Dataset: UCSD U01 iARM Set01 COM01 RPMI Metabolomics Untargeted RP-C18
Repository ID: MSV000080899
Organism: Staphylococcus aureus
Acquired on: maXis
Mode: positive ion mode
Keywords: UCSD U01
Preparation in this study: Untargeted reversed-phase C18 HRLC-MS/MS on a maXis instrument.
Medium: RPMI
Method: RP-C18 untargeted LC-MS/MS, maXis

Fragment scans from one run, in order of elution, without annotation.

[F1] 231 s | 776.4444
m/z (Th)	relative abundance
245.123	999
583.338	320
230.123	214
725.436	200
296.206	154
331.172	131
246.126	129
455.278	127
584.342	119
707.426	112
197.137	103
626.366	101
342.192	98
726.439	88

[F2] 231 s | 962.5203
m/z (Th)	relative abundance
548.285	999
792.411	787
962.520	721
326.182	566
793.414	356
549.288	290
227.112	279
740.416	251
570.306	245
471.236	243
245.137	205
217.142	194
473.253	165
268.175	155

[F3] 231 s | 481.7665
m/z (Th)	relative abundance
120.089	999
227.112	427
217.144	299
199.117	231
245.139	230
229.164	226
110.079	170
70.074	159
223.117	158
326.179	157
183.158	137
121.092	127
471.240	118
143.125	104

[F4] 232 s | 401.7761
m/z (Th)	relative abundance
251.159	999
364.245	530
229.162	485
110.079	454
223.165	449
70.074	439
243.145	427
166.070	394
197.137	314
233.150	304
234.134	290
376.212	267
183.161	218
116.080	216

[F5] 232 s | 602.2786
m/z (Th)	relative abundance
217.143	999
245.137	497
340.143	324
229.164	324
70.073	298
360.202	243
116.078	242
329.193	237
183.159	213
337.234	194
263.149	193
136.085	190
365.230	180
167.089	174

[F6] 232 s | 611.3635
m/z (Th)	relative abundance
245.123	999
197.138	307
296.207	278
583.339	239
342.192	196
455.279	165
169.142	159
395.277	154
70.074	121
246.127	121
201.132	93
584.342	92
492.332	91
120.089	82

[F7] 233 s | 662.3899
m/z (Th)	relative abundance
245.123	999
496.327	232
397.256	217
298.186	209
583.338	202
342.193	142
455.279	128
246.126	115
70.074	108
197.137	82
229.164	81
497.328	76
355.173	71
199.117	70

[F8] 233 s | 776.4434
m/z (Th)	relative abundance
245.123	999
583.338	310
230.123	215
725.437	180
296.207	154
229.164	153
331.172	144
584.340	126
246.125	123
455.276	118
197.137	115
342.192	101
244.139	95
707.425	92

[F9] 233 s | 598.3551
m/z (Th)	relative abundance
217.142	999
245.129	509
229.163	496
70.074	363
583.339	353
171.122	322
227.113	317
116.079	312
344.193	312
340.143	293
342.192	290
455.279	242
183.158	211
136.084	197

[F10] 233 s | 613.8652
m/z (Th)	relative abundance
245.123	999
197.137	325
296.207	324
583.340	208
342.192	199
455.277	190
395.277	165
169.142	163
246.126	131
70.074	130
120.089	95
427.283	88
86.104	83
492.331	82

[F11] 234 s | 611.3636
m/z (Th)	relative abundance
245.123	999
197.137	351
296.207	300
583.337	239
342.192	232
169.142	193
455.277	162
70.074	154
395.278	141
246.125	136
120.089	113
229.163	110
86.104	104
427.281	88

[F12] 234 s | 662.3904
m/z (Th)	relative abundance
245.123	999
244.139	530
229.163	301
397.256	208
70.073	190
298.186	182
583.341	179
455.279	148
496.325	137
86.104	131
147.085	131
211.153	130
342.193	126
197.137	123

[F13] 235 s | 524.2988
m/z (Th)	relative abundance
229.164	999
310.164	907
215.147	887
282.169	652
110.079	649
225.148	577
169.084	574
411.214	516
183.157	464
395.243	453
181.106	391
70.074	382
311.169	324
266.136	277

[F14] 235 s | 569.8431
m/z (Th)	relative abundance
245.125	999
229.164	685
342.192	660
455.277	572
185.173	451
70.074	411
213.168	382
227.112	373
120.088	354
171.157	311
86.105	289
199.118	283
183.158	278
217.142	277

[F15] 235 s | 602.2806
m/z (Th)	relative abundance
217.142	999
229.165	504
245.134	462
70.073	411
340.142	376
183.158	330
116.079	322
360.202	259
263.149	256
120.089	196
211.153	185
110.079	171
218.145	162
136.084	161

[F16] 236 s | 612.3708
m/z (Th)	relative abundance
199.153	999
344.193	788
171.158	785
583.339	703
227.112	492
342.192	469
455.277	435
199.116	413
245.133	349
584.340	289
229.127	233
120.089	225
427.283	203
217.143	194

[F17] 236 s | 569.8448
m/z (Th)	relative abundance
245.124	999
229.164	841
342.193	589
455.278	561
70.074	477
185.173	476
217.141	379
358.213	365
472.304	357
213.168	357
120.089	356
171.158	338
427.281	323
227.111	299

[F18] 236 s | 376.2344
m/z (Th)	relative abundance
174.137	999
263.149	409
118.073	294
231.158	281
106.073	263
217.144	183
175.140	115
130.073	75
232.161	58
264.152	51
91.063	51
70.071	46
259.156	38
218.149	36

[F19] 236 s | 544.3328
m/z (Th)	relative abundance
155.090	999
110.079	719
229.164	712
127.095	706
116.079	702
183.157	579
348.214	495
70.073	468
211.152	364
120.089	344
392.239	322
461.299	314
279.154	293
251.158	288

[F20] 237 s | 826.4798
m/z (Th)	relative abundance
344.192	999
583.338	501
725.436	410
227.111	337
230.123	286
296.207	233
331.171	202
707.425	200
626.366	186
345.195	180
199.116	167
584.340	166
726.438	158
455.277	146

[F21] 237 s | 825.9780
m/z (Th)	relative abundance
344.192	999
583.338	485
725.436	396
227.112	346
230.123	321
296.207	251
331.172	216
584.342	186
345.196	184
707.426	184
626.367	180
199.116	172
726.440	168
455.278	166

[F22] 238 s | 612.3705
m/z (Th)	relative abundance
199.153	999
171.158	793
344.192	717
583.337	647
227.111	611
342.193	522
455.278	390
245.131	387
120.089	369
199.117	367
70.073	334
584.341	269
229.162	240
229.128	233

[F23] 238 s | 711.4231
m/z (Th)	relative abundance
344.192	999
227.111	467
583.338	387
496.326	378
199.116	370
397.256	365
298.186	273
345.195	211
229.127	201
455.277	168
342.191	148
584.341	142
497.329	111
247.138	108

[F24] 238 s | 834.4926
m/z (Th)	relative abundance
344.193	999
583.339	482
725.437	396
230.123	321
227.112	316
244.139	295
245.124	230
331.173	214
229.163	198
296.207	191
345.196	187
626.365	186
726.440	186
707.426	175

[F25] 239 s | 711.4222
m/z (Th)	relative abundance
344.192	999
227.112	521
397.256	411
199.116	409
496.326	348
583.339	338
298.186	325
229.127	239
345.195	205
342.192	200
455.278	178
245.126	157
70.074	149
584.341	144

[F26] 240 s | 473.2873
m/z (Th)	relative abundance
231.158	999
174.136	875
259.156	532
215.129	506
215.145	489
360.203	433
229.163	218
118.072	177
232.162	176
70.073	170
145.109	128
361.204	125
110.079	119
175.138	118

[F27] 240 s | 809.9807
m/z (Th)	relative abundance
360.202	999
263.148	432
361.206	248
229.164	154
186.132	86
638.366	85
344.194	71
326.220	60
230.123	60
264.152	59
245.124	54
70.073	53
200.148	51
211.153	51

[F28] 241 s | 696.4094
m/z (Th)	relative abundance
245.123	999
200.148	493
583.339	340
342.192	248
455.277	202
638.366	161
584.341	143
228.143	137
246.127	135
70.073	131
472.302	122
427.282	118
217.143	111
229.164	110

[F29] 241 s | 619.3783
m/z (Th)	relative abundance
540.019	999
478.000	384
213.169	319
344.191	295
558.028	292
185.173	273
583.338	222
227.111	203
342.192	185
476.006	183
393.980	167
229.162	160
199.115	151
455.277	135

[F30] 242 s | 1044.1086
m/z (Th)	relative abundance
245.122	999
827.448	409
583.338	377
828.451	189
584.340	122
246.125	112
455.276	109
1032.631	97
342.191	92
355.172	78
638.367	77
373.182	72
472.303	67
865.497	66

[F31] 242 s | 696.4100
m/z (Th)	relative abundance
245.123	999
200.147	440
583.337	333
342.191	254
455.278	188
638.368	182
229.163	157
584.342	134
120.088	130
472.303	128
228.142	115
246.126	113
217.141	110
427.282	110

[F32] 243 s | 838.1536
m/z (Th)	relative abundance
245.122	999
583.337	376
653.377	176
827.449	166
455.277	154
340.172	143
342.192	136
453.258	135
246.125	133
584.341	128
638.366	108
828.451	91
226.127	80
296.207	74

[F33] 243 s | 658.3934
m/z (Th)	relative abundance
245.123	999
583.339	301
342.191	286
344.193	230
229.163	227
455.277	223
70.073	218
197.137	198
217.142	194
120.089	172
183.158	150
584.340	148
227.111	147
246.128	141

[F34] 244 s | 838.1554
m/z (Th)	relative abundance
245.122	999
583.338	388
342.191	157
653.378	156
827.449	156
455.277	155
584.341	140
340.171	137
453.258	136
638.364	109
226.128	105
246.126	101
229.164	91
70.074	88

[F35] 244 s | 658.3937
m/z (Th)	relative abundance
245.123	999
70.074	329
583.339	323
342.191	299
229.164	280
217.142	207
455.277	201
344.191	194
120.089	168
246.129	157
211.152	141
183.158	140
584.335	132
227.110	129

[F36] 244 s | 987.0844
m/z (Th)	relative abundance
245.122	999
583.338	330
827.448	259
584.339	120
828.450	119
455.277	112
246.125	101
342.190	95
355.171	83
229.164	77
751.450	70
344.191	66
472.303	62
373.183	56

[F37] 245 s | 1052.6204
m/z (Th)	relative abundance
245.122	999
827.447	516
583.337	457
828.451	222
584.339	172
455.277	139
246.124	113
342.191	94
373.182	86
1032.632	85
638.369	80
344.192	73
941.033	71
355.172	70

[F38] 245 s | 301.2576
m/z (Th)	relative abundance
84.088	999
130.093	699
129.110	290
147.120	195
301.260	106
154.166	74
131.097	64
112.085	58
85.108	57
200.171	49
81.078	49
95.093	47
284.230	42

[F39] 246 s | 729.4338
m/z (Th)	relative abundance
200.148	999
344.192	944
583.336	768
227.112	480
638.365	351
455.277	350
199.117	333
342.191	327
584.341	276
228.143	264
229.127	213
245.133	206
183.121	191
472.303	184

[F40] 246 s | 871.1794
m/z (Th)	relative abundance
344.192	999
583.337	486
227.111	304
653.376	292
453.257	243
345.195	207
455.276	187
340.173	186
584.339	168
199.116	156
638.365	148
342.191	142
654.379	105
226.127	103

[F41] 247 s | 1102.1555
m/z (Th)	relative abundance
344.192	999
926.518	470
583.338	271
927.522	217
345.194	171
227.111	168
472.252	104
584.341	85
1032.631	79
455.277	71
865.500	64
928.525	60
638.365	59
245.122	59

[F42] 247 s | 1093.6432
m/z (Th)	relative abundance
344.192	999
926.519	429
583.338	291
927.522	205
227.112	201
345.195	167
584.341	100
1032.631	98
472.253	93
455.277	84
638.366	83
865.498	74
342.191	68
229.127	61

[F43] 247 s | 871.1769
m/z (Th)	relative abundance
344.192	999
583.338	486
227.111	307
653.378	303
453.258	236
455.276	189
340.171	183
345.195	183
584.340	172
342.191	154
638.365	153
199.116	128
654.379	109
229.127	104

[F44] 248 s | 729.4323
m/z (Th)	relative abundance
344.193	999
200.148	978
583.338	692
227.111	503
455.276	433
638.367	414
342.190	396
199.116	336
584.341	281
229.128	265
228.143	241
245.133	234
472.305	231
229.162	229

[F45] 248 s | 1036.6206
m/z (Th)	relative abundance
344.192	999
583.338	278
926.520	274
227.111	200
345.194	174
927.523	117
584.342	93
455.277	81
342.192	78
472.254	74
751.454	73
199.117	70
229.127	63
454.239	51

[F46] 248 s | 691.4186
m/z (Th)	relative abundance
344.191	999
583.336	887
227.111	763
229.163	679
245.135	531
342.190	509
455.277	480
199.116	425
584.342	419
70.073	410
211.153	351
120.088	307
229.126	295
183.157	281

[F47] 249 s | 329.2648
m/z (Th)	relative abundance
329.265	999
158.101	863
116.078	567
175.128	480
270.216	426
312.239	204
112.095	190
130.104	168
70.074	162
115.093	135
226.224	116
155.150	100
154.167	94
85.109	88

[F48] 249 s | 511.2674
m/z (Th)	relative abundance
227.127	999
255.122	957
283.117	204
228.130	176
256.125	171
130.073	109
229.163	97
284.120	42
70.074	35

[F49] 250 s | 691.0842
m/z (Th)	relative abundance
583.339	999
344.194	867
229.164	811
227.109	610
455.278	580
245.131	543
211.153	502
342.192	483
183.157	468
70.074	363
217.142	360
199.117	333
120.089	327
486.285	325

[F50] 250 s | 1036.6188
m/z (Th)	relative abundance
344.192	999
583.339	288
926.519	285
227.112	190
345.194	178
927.521	158
584.342	102
455.277	95
342.190	80
472.253	73
229.126	72
751.453	72
199.115	62
247.138	53

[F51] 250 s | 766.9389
m/z (Th)	relative abundance
409.219	999
344.192	847
508.289	772
583.338	752
381.224	538
169.142	389
310.150	377
227.111	358
584.342	293
455.278	269
480.293	238
509.292	233
410.222	229
607.359	216

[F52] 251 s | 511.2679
m/z (Th)	relative abundance
227.127	999
255.122	862
283.118	172
256.126	166
228.131	147
130.073	145
229.164	114
70.073	69
120.088	38
245.121	36
284.123	34
116.078	34

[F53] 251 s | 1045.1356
m/z (Th)	relative abundance
344.192	999
245.122	426
583.339	413
926.518	323
227.112	203
345.195	172
827.448	162
584.340	155
927.525	141
455.277	112
472.253	109
342.192	107
199.116	83
229.164	79

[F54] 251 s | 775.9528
m/z (Th)	relative abundance
409.220	999
344.192	829
508.290	779
583.338	634
381.225	385
310.151	355
169.142	353
227.111	341
229.164	246
509.291	236
607.357	235
584.338	219
455.277	200
410.224	198

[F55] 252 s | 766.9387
m/z (Th)	relative abundance
344.192	999
409.218	991
583.338	816
508.289	815
381.223	545
169.142	513
310.150	423
227.111	370
342.191	312
455.277	307
584.341	295
480.295	288
509.292	263
245.125	261

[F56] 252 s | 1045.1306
m/z (Th)	relative abundance
344.191	999
245.122	557
583.337	443
926.522	340
827.446	216
227.111	205
345.194	184
927.519	168
455.278	163
584.339	140
342.192	122
229.163	91
828.451	89
472.252	77

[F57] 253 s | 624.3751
m/z (Th)	relative abundance
622.043	999
540.018	106
229.163	58
478.001	41
558.028	34

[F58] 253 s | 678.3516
m/z (Th)	relative abundance
325.151	999
229.163	768
353.147	728
183.157	722
211.152	656
326.216	284
258.071	235
326.158	229
244.141	228
116.079	207
245.130	194
212.155	165
344.195	148
230.168	137

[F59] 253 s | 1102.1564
m/z (Th)	relative abundance
344.192	999
926.517	379
583.336	286
227.112	180
927.520	165
345.194	145
245.123	130
584.338	106
472.252	93
455.276	90
1032.627	86
229.163	78
342.193	73
638.364	65

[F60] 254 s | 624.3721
m/z (Th)	relative abundance
622.042	999
540.018	109
229.163	52
478.001	42
558.028	41

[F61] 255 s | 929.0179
m/z (Th)	relative abundance
344.192	999
229.162	338
583.338	282
227.111	274
245.122	227
326.217	213
345.195	158
926.516	148
230.124	139
326.180	103
244.139	96
927.514	92
584.335	91
199.115	88

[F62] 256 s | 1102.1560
m/z (Th)	relative abundance
344.191	999
926.517	382
583.337	295
227.111	211
927.516	176
345.194	163
245.123	134
584.339	102
455.275	95
472.253	90
229.163	89
1032.638	73
1100.605	68
229.127	67

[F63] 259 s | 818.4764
m/z (Th)	relative abundance
344.191	999
227.111	424
583.337	380
710.439	290
229.163	241
345.194	198
199.115	181
211.152	180
455.274	166
183.158	159
310.222	148
70.073	143
711.440	132
155.090	123

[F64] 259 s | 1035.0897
m/z (Th)	relative abundance
245.122	999
583.337	378
344.190	352
827.448	344
828.446	175
1032.635	167
584.332	154
229.164	144
638.364	140
455.277	132
926.517	118
246.125	113
409.258	98
342.188	86

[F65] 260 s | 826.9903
m/z (Th)	relative abundance
344.191	999
229.163	458
583.332	321
227.111	308
245.130	200
345.195	183
710.435	175
230.123	171
244.137	160
199.115	142
455.277	138
70.074	134
310.223	132
183.157	128

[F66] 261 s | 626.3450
m/z (Th)	relative abundance
623.045	999
624.049	256
273.143	228
229.163	192
301.139	127
211.152	119
183.157	105
541.019	104
622.043	61
116.078	44
70.073	43
326.212	41
540.017	41
559.031	39

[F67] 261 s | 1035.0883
m/z (Th)	relative abundance
245.121	999
583.335	503
344.191	499
229.164	313
827.446	240
926.513	185
828.447	174
584.337	171
230.123	156
638.365	155
227.114	136
246.125	124
455.276	117
1032.630	115

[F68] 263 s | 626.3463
m/z (Th)	relative abundance
623.044	999
624.048	269
229.163	219
541.022	104
622.045	54
183.157	53
559.032	51
230.122	45
283.136	45
70.073	43
230.169	43
273.141	41
301.139	33
542.021	32

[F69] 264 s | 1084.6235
m/z (Th)	relative abundance
344.190	999
926.515	357
583.336	347
345.195	213
927.520	189
227.111	188
638.366	165
1032.627	141
584.339	120
229.163	111
848.468	100
823.434	93
409.255	93
342.190	92

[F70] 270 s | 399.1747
m/z (Th)	relative abundance
266.136	999
185.077	282
267.141	220
213.073	178
248.126	111
167.066	81
294.137	58
214.076	47
129.113	33

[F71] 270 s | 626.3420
m/z (Th)	relative abundance
623.043	999
624.044	252
273.142	129
211.150	116
183.156	108
541.019	97
301.139	94
229.161	54
622.043	40
479.001	37
398.192	35
540.018	34
559.031	32
116.078	31

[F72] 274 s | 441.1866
m/z (Th)	relative abundance
280.152	999
266.137	796
185.078	412
213.073	366
267.141	191
281.153	175
167.069	115
248.126	98
296.110	97
186.081	92
195.063	82
129.108	76
308.150	71
214.074	49

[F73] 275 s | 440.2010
m/z (Th)	relative abundance
280.151	999
266.135	372
213.073	297
281.156	297
185.078	184
308.148	96
296.112	65
248.124	64
110.078	63
214.078	62
267.136	55
183.156	55
186.078	53
309.151	50

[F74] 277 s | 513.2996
m/z (Th)	relative abundance
245.121	999
342.189	365
120.088	358
171.156	356
70.074	250
427.278	234
455.272	226
217.140	212
195.122	174
229.161	165
246.125	158
298.128	157
72.089	153
167.126	137

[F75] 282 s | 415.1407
m/z (Th)	relative abundance
199.083	999
171.051	940
200.087	196
172.055	146
256.105	142
181.072	114
182.069	58
239.124	47
257.107	44
143.056	43
211.092	33

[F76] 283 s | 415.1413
m/z (Th)	relative abundance
171.051	999
199.083	959
200.086	165
172.054	135
256.104	125
181.072	119
182.069	54
239.124	46
143.057	36
210.088	34

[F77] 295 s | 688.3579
m/z (Th)	relative abundance
335.159	999
363.154	654
183.156	646
211.152	513
268.080	303
326.217	242
336.157	171
364.157	144
460.209	138
116.077	137
229.162	129
184.160	93
250.068	82
230.121	73

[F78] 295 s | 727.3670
m/z (Th)	relative abundance
374.169	999
211.152	498
402.165	417
183.157	342
375.170	298
326.215	193
499.214	97
403.169	93
116.078	88
307.090	65
376.168	65
184.160	50
229.162	44
327.223	37

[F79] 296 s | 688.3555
m/z (Th)	relative abundance
335.158	999
211.152	648
183.157	633
363.151	459
268.077	396
326.213	226
336.160	203
364.157	158
116.078	154
460.210	138
229.162	129
212.155	84
70.074	75
269.086	66

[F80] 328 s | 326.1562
m/z (Th)	relative abundance
185.077	999
167.067	461
280.149	410
213.070	294
186.078	157
281.154	108
195.062	87
168.072	75
262.139	58
194.076	57
169.137	50

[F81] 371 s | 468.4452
m/z (Th)	relative abundance
368.357	999
468.446	584
311.300	534
369.360	308
312.301	159
102.097	147
328.324	122
329.331	52
85.071	46
370.363	46
465.308	42
412.384	34
133.092	33

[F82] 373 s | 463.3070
m/z (Th)	relative abundance
463.305	999
368.357	102
311.298	96
89.065	59
337.165	45

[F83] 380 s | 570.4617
m/z (Th)	relative abundance
133.091	999
371.231	549
89.066	504
177.117	320
372.235	93
134.096	83
327.209	72
283.179	55
131.076	44
175.100	40
239.155	34
178.123	34
221.144	33
373.242	31

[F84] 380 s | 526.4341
m/z (Th)	relative abundance
133.092	999
89.066	600
327.207	537
177.117	427
328.209	170
134.095	83
239.155	82
523.605	77
283.179	56
195.130	43
524.354	43
178.121	37
221.145	35

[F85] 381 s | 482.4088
m/z (Th)	relative abundance
133.091	999
89.066	611
283.178	570
177.117	235
299.067	161
284.182	132
225.049	114
195.128	105
223.066	95
134.093	81
151.101	68
239.153	60
226.050	54
300.066	49

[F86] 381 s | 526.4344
m/z (Th)	relative abundance
133.091	999
327.206	544
89.066	521
177.118	375
523.599	109
134.096	91
328.208	89
90.069	68
524.850	63
239.154	62
221.140	51
244.131	48
229.158	38

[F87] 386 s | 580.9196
m/z (Th)	relative abundance
117.098	999
133.093	601
175.138	473
368.356	380
577.413	358
89.063	349

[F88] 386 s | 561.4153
m/z (Th)	relative abundance
559.384	999
559.518	379
229.158	96
203.108	79
217.130	61

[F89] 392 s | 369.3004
m/z (Th)	relative abundance
369.301	999
285.013	339
299.064	171
267.004	80
286.016	80
268.985	65
73.054	54
283.035	51
149.050	46
355.071	41
300.068	40
167.056	34
287.015	24
286.977	19

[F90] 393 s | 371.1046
m/z (Th)	relative abundance
285.014	999
369.302	512
299.064	408
73.054	296
267.004	236
268.984	226
286.011	217
283.033	169
167.061	154
287.014	150
300.067	150
303.025	122
284.035	106
149.051	87

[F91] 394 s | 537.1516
m/z (Th)	relative abundance
282.283	999
355.073	480
285.015	479
223.068	323
225.048	276
299.066	256
356.073	239
299.310	234
283.285	189
281.300	155
300.069	113
371.100	103
357.073	70
286.014	63
